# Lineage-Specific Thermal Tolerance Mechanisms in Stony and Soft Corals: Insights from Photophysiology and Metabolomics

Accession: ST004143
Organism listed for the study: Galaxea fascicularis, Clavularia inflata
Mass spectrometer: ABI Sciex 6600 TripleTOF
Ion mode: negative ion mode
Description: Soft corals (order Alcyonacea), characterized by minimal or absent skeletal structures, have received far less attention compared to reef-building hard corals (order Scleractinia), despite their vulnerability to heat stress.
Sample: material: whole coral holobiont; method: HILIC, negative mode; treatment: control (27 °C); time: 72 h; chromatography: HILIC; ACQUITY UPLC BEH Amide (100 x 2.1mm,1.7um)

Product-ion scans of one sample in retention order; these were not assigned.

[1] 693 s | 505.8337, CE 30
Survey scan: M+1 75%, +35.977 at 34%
61.990:7 116.931:14 142.924:16 304.817:28 327.803:35 380.825:6 380.843:12 384.836:100 402.847:71 402.866:41 406.816:26 420.877:32 442.788:13 487.806:40 487.836:28

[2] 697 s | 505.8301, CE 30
61.991:18 116.928:66 146.970:10 327.793:11 327.808:84 384.842:100 402.859:97 402.875:47 406.827:78 420.870:18 424.832:18 424.852:36 443.971:36 463.154:37 469.833:37 487.811:39

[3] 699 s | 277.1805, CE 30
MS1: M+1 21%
43.001:1 59.013:10 61.987:5 77.039:2 78.988:3 119.022:3 176.925:3 196.907:4 204.152:14 205.153:4 214.911:10 214.928:3 233.152:4 240.911:26 249.144:12 249.154:3 258.886:5 258.922:100 258.944:6 277.181:70

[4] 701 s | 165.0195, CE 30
41.998:3 43.002:2 43.020:2 44.999:2 45.994:2 59.968:5 61.989:17 65.999:9 74.991:41 76.970:4 77.039:28 79.961:2 80.917:4 80.964:2 91.022:11 92.028:5 93.034:14 103.959:3 106.042:3 111.933:2 119.052:4 121.029:20 122.038:5 132.975:5 133.990:2 147.896:7 149.009:100 149.031:3

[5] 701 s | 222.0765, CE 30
190.055:100

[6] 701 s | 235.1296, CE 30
149.020:25 198.905:100 207.143:73

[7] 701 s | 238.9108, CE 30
74.989:15 116.930:46 176.892:48 206.999:6 223.031:100

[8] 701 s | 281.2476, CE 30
61.989:18 281.248:100

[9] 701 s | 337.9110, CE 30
61.988:8 248.979:100

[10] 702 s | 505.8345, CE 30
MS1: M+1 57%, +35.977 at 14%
116.927:100

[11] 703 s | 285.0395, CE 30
41.998:9 59.016:27 61.990:77 73.030:8 83.047:17 114.931:26 120.030:16 133.031:23 136.004:11 138.909:11 138.948:11 144.998:12 154.947:30 175.032:25 178.937:82 178.944:18 178.982:66 178.992:18 185.018:26 199.034:14 214.085:35 222.983:29 238.980:74 257.056:23 285.039:100

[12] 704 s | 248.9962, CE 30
248.979:100

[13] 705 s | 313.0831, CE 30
59.016:9 61.989:14 74.992:27 83.050:5 91.022:100 121.027:3 127.040:16 173.051:15 179.072:11 185.006:15 188.937:29 206.910:4 227.025:13 251.240:18 258.916:18 276.886:57

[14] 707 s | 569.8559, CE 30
146.970:10 251.043:4 266.157:12 450.848:20 466.837:15 466.863:100 466.883:39 466.902:10

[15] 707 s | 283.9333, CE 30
42.001:37 59.012:24 61.988:100 198.955:80 223.981:51 248.985:71

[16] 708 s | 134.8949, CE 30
41.016:1 41.997:1 59.967:1 61.988:100 65.013:2 66.010:3 75.963:3 76.970:54 79.956:1 92.027:4 93.020:2 93.033:2 94.981:3 98.951:6 99.927:24 101.928:2 106.048:2 116.951:2 117.929:1 120.023:3 134.893:13

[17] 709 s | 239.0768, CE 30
59.015:2 59.967:1 61.987:2 74.991:8 91.023:4 94.984:2 111.082:1 115.917:1 116.930:8 142.927:5 143.105:7 148.024:2 149.009:3 149.044:1 151.075:2 154.890:2 165.031:2 176.896:11 179.079:1 194.905:8 195.145:2 206.997:3 207.039:5 220.871:3 223.030:100 239.080:2

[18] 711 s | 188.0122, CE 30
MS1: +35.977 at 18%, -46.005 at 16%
41.016:9 42.001:15 61.974:9 61.989:19 65.011:11 65.015:4 66.009:5 66.015:11 79.986:33 85.003:13 94.004:9 99.926:100 125.899:56 143.917:27 144.045:22 158.035:23 160.025:29 161.039:12

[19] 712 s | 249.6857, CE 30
61.990:100

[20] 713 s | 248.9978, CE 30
248.980:100

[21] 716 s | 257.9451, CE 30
42.007:15 61.989:76 98.027:22 117.931:36 134.028:13 154.941:42 159.913:71 177.924:75 178.927:75 197.905:31 221.937:100 230.007:51 257.941:49

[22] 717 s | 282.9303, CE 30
59.012:16 61.988:32 85.032:4 95.955:9 96.962:2 112.957:8 220.882:4 239.988:4 240.962:18 241.179:4 241.786:15 242.858:15 244.913:4 248.981:100 265.253:4
